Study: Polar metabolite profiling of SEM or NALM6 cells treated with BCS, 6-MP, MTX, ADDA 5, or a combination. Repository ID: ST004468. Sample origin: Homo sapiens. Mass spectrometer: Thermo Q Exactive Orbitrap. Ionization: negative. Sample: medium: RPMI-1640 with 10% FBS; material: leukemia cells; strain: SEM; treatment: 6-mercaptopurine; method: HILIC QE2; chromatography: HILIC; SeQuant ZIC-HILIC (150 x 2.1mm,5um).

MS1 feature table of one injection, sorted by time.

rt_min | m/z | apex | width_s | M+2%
7.89 | 403.061 | 9.3e5 | 3 | 37
7.89 | 305.052 | 8.9e5 | 3 | -
7.89 | 406.044 | 8.1e5 | 3 | -
7.89 | 262.057 | 8.0e5 | 3 | -
7.89 | 299.046 | 6.8e5 | 3 | -
7.89 | 330.047 | 6.2e5 | 3 | -
7.89 | 303.036 | 6.0e5 | 3 | -
7.89 | 172.026 | 5.7e5 | 6 | -
7.89 | 234.062 | 5.0e5 | 3 | -
7.89 | 408.060 | 4.9e5 | 3 | -
7.89 | 346.078 | 4.9e5 | 3 | -
7.89 | 302.052 | 4.8e5 | 3 | -
7.89 | 377.073 | 4.7e5 | 3 | -
7.89 | 505.064 | 4.7e5 | 3 | -
7.89 | 324.066 | 4.6e5 | 3 | -
7.89 | 272.089 | 4.3e5 | 3 | -
7.89 | 431.077 | 4.3e5 | 3 | -
7.89 | 357.094 | 4.2e5 | 3 | -
7.89 | 202.037 | 4.0e5 | 7 | -
7.89 | 382.965 | 3.6e5 | 3 | -
7.89 | 455.040 | 3.5e5 | 3 | -
7.89 | 431.095 | 3.3e5 | 3 | -
7.89 | 319.079 | 3.1e5 | 3 | -
7.89 | 151.998 | 3.1e5 | 6 | -
7.89 | 408.047 | 3.1e5 | 3 | -
7.89 | 277.057 | 3.0e5 | 3 | -
7.89 | 350.073 | 2.9e5 | 3 | -
7.89 | 427.054 | 2.8e5 | 3 | -
7.89 | 365.054 | 2.7e5 | 3 | -
7.89 | 91.022 | 2.4e5 | 10 | -
7.89 | 332.063 | 2.3e5 | 3 | -
7.89 | 232.047 | 2.2e5 | 4 | -
7.89 | 166.016 | 2.2e5 | 12 | -
7.89 | 76.970 | 2.2e5 | 10 | -
7.89 | 112.990 | 2.1e5 | 6 | -
7.89 | 81.046 | 2.1e5 | 12 | -
7.89 | 201.089 | 2.0e5 | 13 | -
7.89 | 449.075 | 2.0e5 | 5 | -
7.89 | 116.037 | 2.0e5 | 9 | -
7.89 | 389.075 | 1.9e5 | 3 | -
7.89 | 132.032 | 1.9e5 | 13 | -
7.89 | 350.054 | 1.8e5 | 5 | -
7.89 | 353.053 | 1.7e5 | 5 | -
7.89 | 334.058 | 1.7e5 | 5 | -
7.89 | 366.997 | 1.7e5 | 6 | -
7.89 | 426.070 | 1.7e5 | 3 | -
7.91 | 362.054 | 2.3e5 | 3 | -
7.91 | 133.016 | 1.3e6 | 7 | -
7.91 | 106.997 | 4.6e5 | 12 | -
7.93 | 350.975 | 1.5e6 | 4 | -
7.96 | 260.992 | 2.4e6 | 4 | -
7.96 | 232.974 | 6.4e5 | 4 | -
7.96 | 205.987 | 4.9e5 | 4 | -
7.96 | 227.005 | 3.5e5 | 4 | -
7.96 | 245.982 | 2.8e5 | 4 | -
7.98 | 106.042 | 4.3e5 | 6 | -
8.01 | 327.048 | 2.1e6 | 6 | -
8.01 | 87.009 | 2.0e6 | 4 | -
8.01 | 362.042 | 2.0e6 | 6 | -
8.01 | 323.062 | 1.7e6 | 5 | -
8.01 | 362.054 | 1.7e6 | 4 | 8
8.01 | 153.068 | 1.6e6 | 10 | -
8.01 | 378.049 | 1.6e6 | 4 | 62
8.01 | 277.037 | 1.6e6 | 4 | -
8.01 | 209.031 | 1.5e6 | 10 | -
8.01 | 123.058 | 1.5e6 | 10 | -
8.01 | 335.017 | 1.3e6 | 7 | -
8.01 | 191.040 | 1.2e6 | 12 | -
8.01 | 299.046 | 1.1e6 | 6 | -
8.01 | 346.078 | 9.3e5 | 6 | -
8.01 | 162.042 | 8.6e5 | 13 | -
8.01 | 380.065 | 7.8e5 | 9 | 31
8.01 | 86.025 | 7.5e5 | 13 | -
8.01 | 455.041 | 7.3e5 | 9 | -
8.01 | 433.080 | 7.2e5 | 4 | -
8.01 | 255.063 | 7.2e5 | 4 | -
8.01 | 85.030 | 6.8e5 | 13 | -
8.01 | 391.033 | 6.7e5 | 6 | -
8.01 | 403.061 | 6.6e5 | 5 | -
8.01 | 168.014 | 6.5e5 | 15 | -
8.01 | 287.052 | 6.5e5 | 5 | -
8.01 | 118.016 | 6.2e5 | 13 | -
8.01 | 293.052 | 6.2e5 | 5 | -
8.01 | 409.044 | 6.0e5 | 5 | -
8.01 | 230.067 | 6.0e5 | 4 | -
8.01 | 477.070 | 5.9e5 | 5 | -
8.01 | 305.052 | 5.4e5 | 5 | -
8.01 | 262.065 | 5.3e5 | 5 | -
8.01 | 305.032 | 5.2e5 | 6 | -
8.01 | 231.052 | 5.1e5 | 5 | -
8.01 | 361.058 | 5.1e5 | 4 | -
8.01 | 390.049 | 5.1e5 | 6 | -
8.01 | 336.074 | 4.9e5 | 4 | -
8.01 | 222.063 | 4.9e5 | 6 | -
8.01 | 303.036 | 4.9e5 | 5 | -
8.01 | 377.053 | 4.8e5 | 4 | -
8.01 | 330.047 | 4.6e5 | 5 | -
8.01 | 157.125 | 4.5e5 | 13 | -
8.01 | 431.077 | 4.4e5 | 4 | -
8.01 | 111.021 | 4.4e5 | 15 | -
8.01 | 276.041 | 4.3e5 | 4 | -
8.01 | 586.993 | 4.3e5 | 5 | -
8.01 | 83.014 | 4.3e5 | 13 | -
8.01 | 465.070 | 4.2e5 | 4 | -
8.01 | 375.038 | 4.0e5 | 5 | -
8.01 | 159.031 | 3.8e5 | 6 | -
8.01 | 119.036 | 3.7e5 | 13 | -
8.01 | 234.062 | 3.7e5 | 4 | -
8.01 | 319.079 | 3.6e5 | 4 | -
8.01 | 331.049 | 3.5e5 | 4 | -
8.01 | 248.078 | 3.4e5 | 4 | -
8.01 | 125.026 | 3.2e5 | 13 | -
8.01 | 102.020 | 3.2e5 | 12 | -
8.01 | 406.044 | 3.1e5 | 5 | -
8.01 | 408.060 | 3.0e5 | 5 | -
8.01 | 74.025 | 2.9e5 | 13 | -
8.01 | 319.048 | 2.9e5 | 6 | -
8.01 | 377.073 | 2.9e5 | 5 | -
8.01 | 250.065 | 2.8e5 | 6 | -
8.01 | 270.008 | 2.8e5 | 5 | -
8.01 | 200.999 | 2.7e5 | 13 | -
8.01 | 132.020 | 2.7e5 | 6 | -
8.01 | 357.094 | 2.7e5 | 5 | -
8.01 | 328.068 | 2.6e5 | 4 | -
8.01 | 397.008 | 2.6e5 | 6 | -
8.01 | 291.008 | 2.6e5 | 5 | -
8.01 | 212.057 | 2.6e5 | 13 | -
8.01 | 273.073 | 2.6e5 | 4 | -
8.01 | 319.068 | 2.6e5 | 4 | -
8.01 | 523.132 | 2.5e5 | 6 | -
8.01 | 379.068 | 2.5e5 | 6 | -
8.01 | 335.060 | 2.5e5 | 7 | -
8.01 | 257.031 | 2.4e5 | 6 | -
8.01 | 495.080 | 2.4e5 | 6 | -
8.01 | 432.083 | 2.4e5 | 4 | -
8.01 | 263.077 | 2.3e5 | 5 | -
8.01 | 407.064 | 2.2e5 | 6 | -
8.01 | 379.033 | 2.2e5 | 5 | -
8.01 | 431.094 | 2.1e5 | 5 | -
8.01 | 183.079 | 2.1e5 | 9 | -
8.01 | 263.041 | 2.1e5 | 6 | -
8.01 | 318.064 | 2.1e5 | 4 | -
8.01 | 183.031 | 2.1e5 | 9 | -
8.01 | 427.054 | 2.0e5 | 5 | -
8.01 | 398.058 | 2.0e5 | 6 | -
8.01 | 351.038 | 1.9e5 | 6 | -
8.01 | 275.041 | 1.9e5 | 5 | -
8.01 | 274.057 | 1.9e5 | 4 | -
8.01 | 449.075 | 1.8e5 | 4 | -
8.01 | 139.024 | 1.8e5 | 10 | -
8.01 | 304.036 | 1.8e5 | 6 | -
8.01 | 199.171 | 1.8e5 | 6 | -
8.01 | 332.063 | 1.7e5 | 4 | -
8.03 | 320.063 | 2.3e6 | 9 | -
8.03 | 229.959 | 7.9e5 | 9 | -
8.03 | 355.052 | 6.2e5 | 14 | -
8.03 | 71.014 | 6.1e5 | 9 | -
8.03 | 292.068 | 4.5e5 | 6 | -
8.03 | 351.012 | 4.4e5 | 6 | -
8.03 | 376.051 | 4.0e5 | 6 | -
8.03 | 88.988 | 3.8e5 | 7 | -
8.03 | 403.556 | 3.5e5 | 6 | -
8.03 | 152.060 | 3.4e5 | 10 | -
8.03 | 151.053 | 3.4e5 | 13 | -
8.03 | 165.021 | 3.1e5 | 12 | -
8.03 | 142.016 | 2.9e5 | 13 | -
8.03 | 243.063 | 2.9e5 | 6 | -
8.03 | 808.123 | 2.9e5 | 7 | -
8.03 | 182.047 | 2.9e5 | 9 | -
8.03 | 247.094 | 2.8e5 | 4 | -
8.03 | 123.010 | 2.8e5 | 13 | -
8.03 | 185.988 | 2.8e5 | 13 | -
8.03 | 323.043 | 2.7e5 | 4 | -
8.03 | 204.052 | 2.3e5 | 9 | -
8.03 | 233.048 | 2.1e5 | 6 | -
8.03 | 393.049 | 2.1e5 | 7 | -
8.03 | 161.037 | 2.1e5 | 10 | -
8.03 | 275.022 | 2.0e5 | 4 | -
8.03 | 198.987 | 2.0e5 | 12 | -
8.03 | 375.058 | 1.9e5 | 16 | -
8.03 | 158.047 | 1.7e5 | 6 | -
8.03 | 229.036 | 1.7e5 | 6 | -
8.03 | 376.033 | 1.7e5 | 7 | -
8.08 | 110.992 | 1.7e6 | 6 | -
8.08 | 260.993 | 1.7e6 | 4 | 10
8.08 | 273.976 | 1.5e6 | 3 | -
8.08 | 397.964 | 1.5e6 | 4 | -
8.08 | 303.975 | 1.4e6 | 3 | -
8.08 | 275.979 | 1.2e6 | 3 | -
8.08 | 274.000 | 1.0e6 | 3 | -
8.08 | 791.944 | 1.0e6 | 6 | -
8.08 | 232.974 | 8.4e5 | 3 | -
8.08 | 261.981 | 6.5e5 | 3 | -
8.08 | 123.016 | 6.4e5 | 12 | -
8.08 | 233.982 | 5.7e5 | 3 | -
8.08 | 242.982 | 4.9e5 | 3 | -
8.08 | 228.013 | 4.8e5 | 3 | -
8.08 | 227.006 | 4.3e5 | 6 | -
8.08 | 189.022 | 4.3e5 | 13 | -
8.08 | 121.001 | 4.1e5 | 9 | -
